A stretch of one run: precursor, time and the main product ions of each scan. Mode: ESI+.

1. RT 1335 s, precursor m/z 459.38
441.134(1.00)|399.099(0.27)|413.253(0.21)|423.354(0.21)|442.394(0.20)
414.146(0.18)|317.258(0.15)|415.287(0.14)|424.394(0.09)|264.977(0.08)
405.276(0.07)|339.158(0.06)|209.086(0.06)|397.237(0.06)|401.161(0.06)
357.280(0.06)|313.295(0.05)|396.223(0.05)

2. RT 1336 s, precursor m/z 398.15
380.033(1.00)|379.247(0.29)|353.233(0.23)|362.338(0.19)|337.087(0.18)
381.049(0.15)|336.330(0.14)|253.050(0.14)|339.371(0.12)|338.304(0.11)
356.159(0.10)|390.368(0.09)|290.032(0.08)|369.709(0.08)|352.186(0.08)
354.289(0.07)|335.102(0.07)|261.138(0.06)

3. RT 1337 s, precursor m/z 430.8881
320.876(1.00)|318.887(0.53)|412.251(0.38)|413.224(0.31)|208.965(0.19)
210.962(0.11)|385.137(0.09)|387.214(0.09)|395.158(0.07)|367.161(0.06)
399.251(0.05)|386.187(0.05)

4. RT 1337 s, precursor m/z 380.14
362.276(1.00)|335.250(0.35)|334.145(0.25)|363.179(0.15)|336.027(0.12)
252.071(0.11)|272.224(0.11)|371.054(0.10)|318.047(0.08)|306.376(0.08)
320.294(0.08)|360.937(0.08)|240.212(0.08)|338.307(0.06)|230.277(0.06)
198.153(0.06)|168.025(0.06)|280.315(0.06)

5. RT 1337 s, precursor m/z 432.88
320.926(1.00)|322.851(0.77)|415.233(0.54)|210.922(0.32)|414.002(0.27)
414.660(0.27)|318.874(0.19)|208.923(0.18)|397.352(0.14)|387.245(0.12)
371.074(0.10)|212.965(0.08)|389.326(0.08)|305.238(0.07)|388.377(0.07)
391.044(0.06)|321.946(0.05)|360.067(0.05)

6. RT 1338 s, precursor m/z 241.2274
223.086(1.00)|195.009(0.15)|205.078(0.14)|198.997(0.14)|224.010(0.13)
183.013(0.08)|171.123(0.08)|213.120(0.08)|197.094(0.08)|200.112(0.08)
184.971(0.08)|134.992(0.07)|214.002(0.07)|196.102(0.06)|209.094(0.06)
181.193(0.06)|155.073(0.05)

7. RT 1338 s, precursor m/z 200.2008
87.915(1.00)|101.915(0.80)|102.955(0.50)|88.974(0.46)|115.998(0.35)
116.943(0.30)|159.183(0.20)|183.074(0.18)|73.906(0.15)|70.933(0.14)
130.027(0.13)|145.102(0.12)|173.135(0.10)|71.934(0.08)|86.103(0.07)
70.062(0.06)|99.907(0.06)|144.093(0.06)

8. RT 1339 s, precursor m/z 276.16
220.136(1.00)|202.088(0.76)|258.019(0.60)|259.126(0.32)|188.143(0.26)
261.235(0.18)|215.924(0.17)|145.960(0.16)|248.222(0.15)|230.067(0.12)
160.169(0.10)|203.190(0.09)|241.112(0.07)|234.258(0.07)|204.228(0.06)
240.231(0.06)|217.123(0.05)|160.907(0.04)

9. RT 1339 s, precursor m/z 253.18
235.136(1.00)|236.123(0.69)|218.241(0.45)|151.029(0.27)|217.119(0.26)
197.005(0.18)|225.123(0.11)|123.046(0.10)|207.052(0.09)|211.105(0.09)
234.237(0.08)|120.939(0.08)|193.119(0.07)|152.971(0.07)|221.240(0.05)
151.979(0.05)|135.096(0.05)|137.117(0.05)

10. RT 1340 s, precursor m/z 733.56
714.843(1.00)|716.107(0.51)|715.411(0.50)|605.159(0.45)|696.937(0.36)
690.103(0.25)|683.091(0.22)|449.973(0.22)|653.561(0.21)|689.253(0.19)
525.637(0.15)|477.163(0.13)|697.448(0.13)|659.989(0.13)|453.420(0.13)
402.113(0.13)|417.102(0.12)|671.852(0.11)

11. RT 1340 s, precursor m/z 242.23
224.071(1.00)|225.179(0.23)|197.999(0.22)|196.053(0.21)|214.183(0.18)
171.993(0.10)|206.181(0.10)|200.075(0.09)|199.214(0.09)|182.007(0.06)
221.053(0.04)|226.013(0.04)|166.989(0.04)

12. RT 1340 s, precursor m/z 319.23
301.105(1.00)|273.272(0.30)|259.084(0.17)|283.143(0.13)|302.096(0.07)
263.193(0.07)|255.086(0.07)|275.121(0.06)|229.051(0.05)|257.099(0.04)
289.022(0.04)|233.171(0.04)

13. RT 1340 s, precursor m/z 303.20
285.122(1.00)|257.153(0.16)|243.175(0.15)|185.169(0.14)|286.152(0.13)
259.201(0.12)|267.143(0.12)|247.095(0.10)|261.010(0.10)|187.243(0.09)
275.082(0.09)|197.068(0.08)|229.197(0.08)|176.054(0.05)|239.106(0.05)
189.153(0.05)|244.063(0.04)|260.219(0.04)

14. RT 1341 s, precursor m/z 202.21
89.004(1.00)|87.926(1.00)|103.031(0.75)|102.000(0.71)|183.969(0.56)
104.004(0.54)|116.972(0.39)|89.937(0.36)|142.022(0.32)|118.020(0.28)
160.134(0.27)|174.158(0.21)|83.976(0.20)|115.950(0.17)|132.104(0.14)
146.143(0.13)|131.044(0.12)|125.938(0.12)

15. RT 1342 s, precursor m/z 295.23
277.086(1.00)|149.075(0.42)|278.130(0.15)|259.206(0.12)|249.110(0.09)
267.189(0.07)|221.071(0.06)|201.164(0.05)|239.145(0.05)|235.039(0.05)
236.021(0.04)|241.173(0.04)|217.099(0.04)|280.245(0.04)|231.157(0.04)

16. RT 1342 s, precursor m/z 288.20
247.202(1.00)|270.211(0.34)|217.047(0.24)|177.144(0.18)|271.285(0.08)
246.105(0.06)|260.022(0.05)|120.905(0.04)

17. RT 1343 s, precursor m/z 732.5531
714.437(1.00)|700.452(0.60)|688.374(0.46)|604.941(0.45)|473.245(0.43)
697.029(0.40)|713.840(0.39)|555.608(0.33)|605.491(0.31)|678.629(0.30)
634.284(0.29)|452.144(0.26)|715.239(0.21)|674.516(0.21)|639.066(0.20)
689.296(0.18)|701.081(0.18)|617.323(0.17)

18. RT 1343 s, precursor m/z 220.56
202.109(1.00)|203.117(0.84)|204.212(0.34)|179.048(0.33)|192.141(0.29)
177.956(0.27)|175.112(0.25)|192.968(0.21)|160.935(0.20)|174.143(0.20)
177.218(0.17)|149.906(0.14)|164.105(0.13)|173.053(0.12)|187.857(0.12)
149.131(0.11)|162.162(0.10)|152.197(0.10)

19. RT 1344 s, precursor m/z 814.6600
796.201(1.00)|733.881(0.99)|778.213(0.90)|686.559(0.68)|685.488(0.53)
608.229(0.51)|755.979(0.44)|797.006(0.40)|668.059(0.39)|504.787(0.33)
715.589(0.33)|772.985(0.31)|470.257(0.30)|653.368(0.29)|679.107(0.23)
727.168(0.22)|569.035(0.20)|318.201(0.17)

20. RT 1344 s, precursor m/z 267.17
210.895(1.00)|249.032(0.60)|154.835(0.31)|98.873(0.26)|250.117(0.08)
239.194(0.08)|221.072(0.08)|235.210(0.07)|225.062(0.06)|207.174(0.06)
231.088(0.05)|223.194(0.05)

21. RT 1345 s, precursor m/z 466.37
448.119(1.00)|449.101(0.45)|266.986(0.24)|420.881(0.21)|430.079(0.15)
311.091(0.14)|431.242(0.12)|423.331(0.12)|386.064(0.11)|420.143(0.11)
405.979(0.11)|271.046(0.10)|403.977(0.10)|360.062(0.08)|248.959(0.08)
327.014(0.07)|368.327(0.06)|340.235(0.06)

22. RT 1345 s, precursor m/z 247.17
229.073(1.00)|177.122(0.79)|121.004(0.21)|124.127(0.20)|219.177(0.18)
163.095(0.14)|201.172(0.14)|148.940(0.12)|190.915(0.09)|176.109(0.08)
211.146(0.08)|189.233(0.06)|232.200(0.06)|159.067(0.06)|205.140(0.06)
230.135(0.06)|216.085(0.05)|203.235(0.05)

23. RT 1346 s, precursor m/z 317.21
299.072(1.00)|271.170(0.26)|281.113(0.12)|257.228(0.07)|243.198(0.06)
300.190(0.06)|273.251(0.06)|289.099(0.05)|261.154(0.05)|205.146(0.05)
285.052(0.05)|259.255(0.05)|275.270(0.05)|245.270(0.05)|215.116(0.04)
285.708(0.04)

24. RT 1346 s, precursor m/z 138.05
95.980(1.00)|96.860(0.41)|110.008(0.32)|121.071(0.23)|119.943(0.21)
110.846(0.08)|81.989(0.07)|108.051(0.07)|68.900(0.06)|93.033(0.05)

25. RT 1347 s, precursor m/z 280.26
263.248(1.00)|245.204(0.54)|262.129(0.49)|168.181(0.09)|252.056(0.08)
235.085(0.07)|224.108(0.07)|265.091(0.07)|166.848(0.06)|220.115(0.05)
234.006(0.05)|179.100(0.05)|238.114(0.05)|142.154(0.05)|149.190(0.04)
128.073(0.04)|189.043(0.04)

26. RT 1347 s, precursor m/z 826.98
808.356(1.00)|817.062(0.97)|711.298(0.90)|782.495(0.57)|783.454(0.56)
703.215(0.50)|809.035(0.46)|668.992(0.45)|753.415(0.41)|691.422(0.40)
405.170(0.33)|780.347(0.32)|516.386(0.31)|474.375(0.28)|790.298(0.27)
791.391(0.26)|677.224(0.26)|755.032(0.23)

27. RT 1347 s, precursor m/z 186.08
167.963(1.00)|144.045(0.35)|126.024(0.32)|138.027(0.13)|139.973(0.10)
126.872(0.07)|168.848(0.05)|59.967(0.05)|115.999(0.05)|114.086(0.04)

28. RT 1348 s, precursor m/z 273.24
255.140(1.00)|245.137(0.25)|227.128(0.19)|214.172(0.16)|231.082(0.15)
228.129(0.12)|213.111(0.11)|217.241(0.11)|229.234(0.08)|237.025(0.07)
194.957(0.07)|241.117(0.06)|215.147(0.06)|171.168(0.06)|203.186(0.06)
187.086(0.06)|199.067(0.05)|205.235(0.05)

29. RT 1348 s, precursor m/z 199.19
180.974(1.00)|157.016(0.34)|171.080(0.32)|98.057(0.17)|82.939(0.16)
152.984(0.15)|108.009(0.14)|114.074(0.14)|100.041(0.14)|96.931(0.12)
93.014(0.11)|111.933(0.09)|106.997(0.09)|142.986(0.09)|164.012(0.09)
111.068(0.08)|139.998(0.08)|93.950(0.07)

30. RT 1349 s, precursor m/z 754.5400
695.294(1.00)|736.185(0.40)|736.756(0.18)|571.573(0.16)|614.066(0.11)
627.288(0.11)|424.520(0.08)|550.991(0.08)|737.416(0.08)|719.030(0.07)
503.398(0.07)|711.209(0.06)|306.215(0.06)|709.031(0.05)|726.481(0.05)
691.160(0.05)|467.341(0.05)|415.451(0.04)

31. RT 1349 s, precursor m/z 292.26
219.173(1.00)|274.180(0.60)|275.136(0.15)|264.266(0.12)|246.160(0.11)
260.107(0.07)|249.974(0.06)|247.892(0.05)|235.863(0.05)

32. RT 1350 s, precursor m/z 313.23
295.082(1.00)|267.217(0.21)|269.156(0.12)|271.293(0.11)|277.095(0.10)
249.163(0.09)|252.997(0.09)|285.187(0.08)|227.154(0.08)|254.117(0.06)
296.133(0.06)|281.126(0.06)|257.163(0.06)|298.047(0.06)|180.094(0.06)
239.119(0.06)|203.842(0.05)|211.189(0.05)

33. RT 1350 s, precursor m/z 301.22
283.064(1.00)|255.211(0.21)|241.134(0.20)|259.101(0.17)|273.017(0.15)
284.155(0.09)|227.145(0.08)|191.028(0.07)|285.042(0.07)|242.223(0.07)
215.084(0.07)|149.164(0.06)|213.260(0.05)|159.190(0.05)|240.147(0.05)
285.937(0.05)|132.951(0.05)|265.146(0.04)

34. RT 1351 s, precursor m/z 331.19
313.102(1.00)|331.193(0.30)|299.096(0.18)|271.170(0.15)|314.275(0.15)
303.154(0.14)|275.042(0.13)|267.010(0.11)|285.158(0.10)|295.031(0.08)
239.144(0.07)|295.993(0.07)|287.212(0.06)|231.051(0.05)|289.091(0.05)

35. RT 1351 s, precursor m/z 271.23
253.059(1.00)|254.076(0.23)|243.205(0.22)|225.103(0.13)|229.200(0.11)
215.091(0.10)|227.130(0.10)|228.133(0.06)|256.169(0.06)|157.114(0.06)
212.080(0.06)|238.889(0.06)|244.144(0.06)|201.139(0.05)|209.164(0.05)
233.053(0.05)|207.079(0.05)|213.085(0.04)

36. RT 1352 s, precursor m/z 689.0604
561.218(1.00)|670.193(0.77)|671.277(0.48)|652.469(0.37)|561.936(0.31)
672.330(0.27)|658.419(0.18)|607.163(0.17)|645.065(0.15)|638.536(0.15)
559.417(0.15)|653.479(0.14)|601.173(0.14)|642.200(0.14)|517.415(0.13)
560.045(0.13)|607.976(0.12)|547.198(0.11)

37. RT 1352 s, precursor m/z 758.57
739.943(1.00)|721.770(0.36)|683.295(0.28)|631.120(0.28)|731.406(0.25)
714.683(0.23)|656.330(0.18)|282.349(0.18)|741.234(0.18)|668.643(0.15)
679.473(0.15)|694.092(0.14)|395.097(0.13)|630.008(0.12)|736.897(0.11)
704.285(0.11)|623.232(0.11)|546.655(0.09)

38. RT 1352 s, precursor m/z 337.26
319.114(1.00)|291.183(0.25)|207.024(0.17)|309.114(0.11)|300.980(0.10)
320.030(0.10)|294.933(0.08)|225.049(0.08)|263.090(0.06)|149.064(0.06)
150.946(0.06)|293.146(0.06)|252.278(0.05)|199.062(0.04)

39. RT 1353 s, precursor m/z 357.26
339.169(1.00)|321.175(0.26)|340.229(0.26)|329.063(0.19)|311.259(0.19)
297.089(0.16)|338.055(0.14)|258.996(0.12)|266.093(0.09)|217.043(0.09)
283.172(0.09)|277.314(0.09)|303.213(0.08)|314.945(0.08)|325.163(0.07)
293.123(0.07)|253.238(0.07)|279.239(0.07)

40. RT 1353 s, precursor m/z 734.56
716.304(1.00)|690.143(0.60)|681.137(0.49)|699.051(0.48)|387.347(0.34)
602.120(0.32)|672.483(0.30)|677.567(0.28)|547.379(0.23)|267.072(0.20)
563.989(0.18)|717.500(0.17)|594.565(0.17)|715.184(0.17)|381.059(0.16)
661.413(0.14)|690.709(0.14)|558.079(0.14)

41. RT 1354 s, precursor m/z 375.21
357.132(1.00)|356.177(0.32)|358.231(0.25)|329.062(0.19)|347.135(0.14)
199.222(0.13)|339.112(0.13)|301.240(0.13)|328.288(0.13)|315.263(0.13)
331.287(0.12)|292.980(0.10)|317.076(0.10)|321.343(0.09)|338.336(0.09)
343.108(0.09)|345.063(0.08)|214.975(0.06)

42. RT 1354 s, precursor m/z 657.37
529.115(1.00)|639.024(0.94)|611.256(0.64)|639.902(0.45)|613.474(0.30)
439.364(0.29)|621.392(0.23)|597.331(0.22)|620.848(0.21)|625.251(0.20)
500.502(0.19)|593.401(0.18)|293.305(0.17)|595.266(0.17)|447.463(0.15)
513.484(0.14)|432.930(0.14)|535.319(0.13)

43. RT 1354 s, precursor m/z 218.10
200.020(1.00)|167.995(0.72)|186.037(0.57)|125.962(0.51)|176.081(0.38)
177.087(0.32)|190.178(0.25)|161.189(0.19)|173.941(0.19)|172.028(0.18)
201.000(0.18)|175.024(0.14)|139.907(0.14)|156.024(0.13)|161.921(0.12)
137.932(0.11)|182.067(0.08)|157.846(0.08)

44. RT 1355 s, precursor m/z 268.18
212.021(1.00)|210.987(0.46)|98.919(0.37)|154.812(0.29)|250.141(0.29)
155.970(0.14)|251.168(0.07)|232.280(0.06)|226.062(0.05)|236.204(0.04)
208.177(0.04)

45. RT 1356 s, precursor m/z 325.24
307.125(1.00)|269.120(0.76)|221.083(0.26)|268.132(0.21)|239.018(0.19)
293.146(0.15)|308.216(0.10)|289.281(0.10)|297.280(0.06)|278.895(0.05)
253.149(0.05)|240.171(0.05)|283.299(0.05)|281.102(0.04)|261.852(0.04)

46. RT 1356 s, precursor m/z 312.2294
267.115(1.00)|294.146(0.52)|295.041(0.18)|254.193(0.11)|268.075(0.09)
276.086(0.07)|266.219(0.07)|297.197(0.07)|252.244(0.06)|253.125(0.06)
269.163(0.06)|218.993(0.04)|250.279(0.04)

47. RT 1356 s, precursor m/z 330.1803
312.184(1.00)|330.179(0.55)|284.252(0.20)|313.169(0.15)|298.192(0.12)
302.058(0.12)|257.939(0.10)|288.225(0.07)|285.127(0.05)|145.095(0.05)
294.255(0.05)|254.181(0.04)|280.224(0.04)|286.108(0.04)

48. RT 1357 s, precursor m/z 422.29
404.141(1.00)|299.102(0.63)|317.142(0.32)|404.953(0.30)|377.002(0.23)
359.126(0.16)|271.294(0.16)|387.285(0.15)|257.204(0.11)|386.287(0.10)
376.114(0.09)|364.208(0.08)|395.181(0.08)|201.179(0.07)|300.238(0.07)
276.137(0.07)|362.098(0.06)|394.241(0.06)

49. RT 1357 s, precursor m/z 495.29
477.036(1.00)|367.234(0.32)|449.206(0.16)|478.232(0.13)|485.930(0.12)
463.372(0.12)|458.767(0.11)|459.269(0.09)|451.270(0.09)|434.360(0.08)
349.909(0.07)|257.214(0.06)|433.170(0.06)|450.083(0.06)|437.399(0.06)
435.285(0.06)|409.288(0.05)|395.094(0.05)

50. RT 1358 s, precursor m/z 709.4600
691.235(1.00)|690.626(0.62)|605.407(0.43)|691.998(0.40)|662.696(0.31)
676.919(0.25)|665.625(0.24)|561.236(0.22)|393.130(0.22)|625.411(0.20)
673.368(0.19)|496.781(0.17)|298.215(0.16)|443.272(0.16)|641.117(0.15)
581.749(0.15)|661.673(0.15)|386.346(0.14)

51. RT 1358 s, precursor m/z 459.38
441.173(1.00)|442.136(0.27)|423.196(0.24)|331.250(0.13)|412.989(0.09)
414.918(0.07)|415.490(0.07)|416.148(0.06)|398.253(0.06)|427.177(0.05)
370.116(0.05)|405.195(0.05)|203.179(0.05)|399.371(0.05)|369.193(0.05)
414.167(0.05)|355.224(0.04)|377.093(0.04)

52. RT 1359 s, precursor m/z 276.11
258.113(1.00)|257.239(0.20)|248.283(0.20)|230.181(0.17)|234.199(0.15)
259.170(0.14)|233.166(0.12)|204.120(0.11)|216.094(0.10)|214.856(0.10)
217.868(0.09)|249.265(0.08)|219.993(0.08)|261.168(0.08)|205.172(0.07)
202.119(0.07)|231.076(0.06)|178.139(0.06)

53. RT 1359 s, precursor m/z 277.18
221.184(1.00)|259.017(0.60)|249.049(0.18)|235.071(0.12)|231.166(0.11)
165.028(0.11)|241.127(0.07)|205.143(0.06)|219.157(0.05)|217.106(0.04)
176.960(0.04)

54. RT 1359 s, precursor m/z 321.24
303.132(1.00)|285.051(0.19)|289.086(0.08)|277.177(0.08)|304.086(0.07)
293.277(0.06)|275.080(0.05)|267.150(0.05)|260.988(0.05)

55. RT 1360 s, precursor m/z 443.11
425.144(1.00)|310.305(0.70)|424.311(0.34)|315.271(0.19)|397.074(0.16)
297.192(0.16)|407.157(0.14)|383.109(0.14)|379.172(0.13)|406.260(0.10)
316.313(0.08)|381.333(0.08)|325.031(0.06)|426.324(0.06)|298.092(0.06)
399.065(0.06)|279.184(0.06)|280.235(0.05)

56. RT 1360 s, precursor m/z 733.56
715.392(1.00)|687.144(0.41)|605.284(0.38)|714.658(0.36)|671.776(0.29)
715.917(0.29)|515.151(0.23)|381.299(0.22)|652.940(0.20)|675.171(0.20)
697.409(0.20)|698.395(0.19)|716.429(0.19)|497.434(0.18)|590.402(0.16)
560.179(0.15)|691.115(0.15)|703.640(0.15)

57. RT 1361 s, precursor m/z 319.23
301.070(1.00)|273.142(0.11)|283.280(0.07)|277.214(0.06)|291.060(0.06)
255.320(0.05)

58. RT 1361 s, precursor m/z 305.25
287.124(1.00)|288.092(0.18)|269.089(0.17)|259.109(0.13)|273.104(0.12)
245.243(0.10)|231.027(0.09)|199.191(0.08)|263.141(0.07)|277.229(0.06)
260.155(0.06)|275.127(0.05)|246.219(0.05)|229.157(0.04)|261.119(0.04)
262.085(0.04)

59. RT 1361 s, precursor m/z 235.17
217.091(1.00)|179.094(0.51)|189.124(0.40)|218.112(0.15)|207.074(0.10)
199.252(0.10)|162.997(0.08)|193.188(0.08)|175.166(0.07)|192.177(0.06)
177.158(0.06)|191.131(0.04)

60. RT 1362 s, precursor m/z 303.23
285.122(1.00)|257.117(0.18)|286.064(0.16)|267.011(0.13)|276.045(0.07)
259.107(0.06)|275.242(0.06)|261.149(0.05)|244.732(0.05)|243.222(0.05)
244.073(0.04)|189.225(0.04)

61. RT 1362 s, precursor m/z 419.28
401.143(1.00)|383.067(0.17)|402.183(0.15)|373.133(0.10)|292.106(0.09)
261.175(0.08)|345.144(0.07)|359.031(0.06)|387.112(0.06)|375.260(0.05)
291.089(0.04)

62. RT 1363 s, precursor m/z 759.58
740.889(1.00)|741.570(0.83)|728.736(0.76)|639.449(0.49)|742.404(0.46)
716.654(0.36)|640.545(0.35)|705.043(0.31)|439.306(0.30)|715.179(0.25)
699.747(0.22)|529.284(0.20)|515.330(0.18)|723.016(0.17)|623.639(0.16)
458.952(0.13)|452.120(0.13)|701.483(0.13)

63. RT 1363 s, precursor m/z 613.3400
595.064(1.00)|485.099(0.60)|595.590(0.46)|596.129(0.46)|576.994(0.46)
569.500(0.29)|515.057(0.25)|552.373(0.24)|559.479(0.22)|341.221(0.18)
357.079(0.17)|580.628(0.17)|487.374(0.15)|347.007(0.15)|325.352(0.15)
566.205(0.13)|575.364(0.12)|581.292(0.12)

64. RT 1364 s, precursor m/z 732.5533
714.303(1.00)|697.120(0.50)|715.421(0.45)|694.576(0.35)|478.342(0.31)
496.387(0.28)|642.322(0.26)|686.017(0.24)|545.047(0.21)|303.181(0.18)
607.923(0.16)|403.216(0.16)|696.007(0.15)|561.391(0.15)|580.259(0.12)
689.012(0.12)|704.195(0.10)|335.046(0.10)

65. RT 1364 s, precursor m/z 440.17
421.957(1.00)|294.138(0.29)|421.068(0.16)|423.247(0.11)|312.116(0.09)
422.487(0.07)|404.217(0.07)|158.122(0.07)|295.074(0.05)|376.971(0.04)

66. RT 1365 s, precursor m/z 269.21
251.059(1.00)|213.136(0.13)|241.165(0.12)|223.104(0.08)|237.174(0.08)
254.190(0.06)|209.205(0.06)|233.296(0.06)|210.048(0.05)|238.981(0.05)
252.173(0.05)|183.110(0.05)|227.243(0.04)|155.032(0.04)|225.081(0.04)

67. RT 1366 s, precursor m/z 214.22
130.071(1.00)|196.040(0.22)|158.017(0.21)|172.793(0.21)|171.961(0.08)
197.123(0.06)|167.983(0.04)

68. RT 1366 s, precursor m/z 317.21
299.146(1.00)|271.022(0.18)|281.052(0.10)|289.197(0.08)|275.108(0.08)
300.180(0.07)|197.028(0.07)|257.228(0.07)|273.199(0.06)|220.097(0.06)
241.136(0.06)|217.230(0.05)|285.158(0.04)|272.160(0.04)

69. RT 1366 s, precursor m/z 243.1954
211.086(1.00)|225.062(0.76)|215.069(0.18)|183.047(0.17)|201.082(0.16)
198.135(0.14)|226.180(0.13)|228.166(0.10)|207.064(0.09)|199.254(0.08)
228.990(0.08)|197.067(0.08)|173.062(0.06)|216.129(0.05)|187.104(0.05)
158.986(0.04)

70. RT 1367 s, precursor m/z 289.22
271.247(1.00)|187.081(0.20)|253.090(0.14)|243.124(0.13)|259.229(0.11)
261.221(0.11)|247.217(0.10)|201.207(0.09)|229.030(0.08)|233.115(0.08)
272.157(0.07)|257.172(0.06)|199.148(0.06)|161.083(0.05)|173.141(0.05)
185.060(0.05)|207.066(0.04)|215.161(0.04)

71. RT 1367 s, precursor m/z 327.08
309.068(1.00)|214.958(0.69)|233.027(0.54)|229.146(0.33)|308.142(0.28)
290.989(0.27)|228.144(0.24)|153.134(0.18)|250.925(0.17)|281.238(0.14)
310.162(0.14)|170.880(0.13)|270.028(0.11)|216.200(0.10)|269.163(0.09)
285.217(0.08)|295.097(0.07)|233.953(0.07)

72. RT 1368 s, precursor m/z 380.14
362.169(1.00)|335.266(0.54)|336.003(0.19)|361.225(0.17)|338.102(0.15)
344.073(0.13)|320.252(0.12)|348.319(0.12)|334.308(0.11)|317.122(0.10)
351.770(0.09)|239.072(0.09)|159.205(0.07)|365.245(0.07)|203.202(0.06)
337.383(0.06)|220.282(0.05)|308.193(0.04)

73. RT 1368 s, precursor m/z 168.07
125.974(1.00)|138.105(0.29)|150.073(0.23)|140.082(0.16)|126.897(0.12)
124.103(0.10)|109.021(0.09)|151.058(0.06)|122.011(0.05)|98.098(0.05)
95.985(0.04)

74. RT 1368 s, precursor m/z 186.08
167.982(1.00)|143.986(0.24)|125.981(0.23)|138.091(0.07)|140.113(0.07)
142.106(0.07)|127.017(0.06)|115.982(0.05)|171.205(0.04)

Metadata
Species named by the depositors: Coral reef sea water
MS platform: 7T LTQ FT Ultra, Thermo Fisher Scientific
Method: reverse phase LC, positive ESI, FT-ICR
Treatment: off reef seawater
Material: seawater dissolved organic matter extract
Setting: near-shore hard bottom reef
Data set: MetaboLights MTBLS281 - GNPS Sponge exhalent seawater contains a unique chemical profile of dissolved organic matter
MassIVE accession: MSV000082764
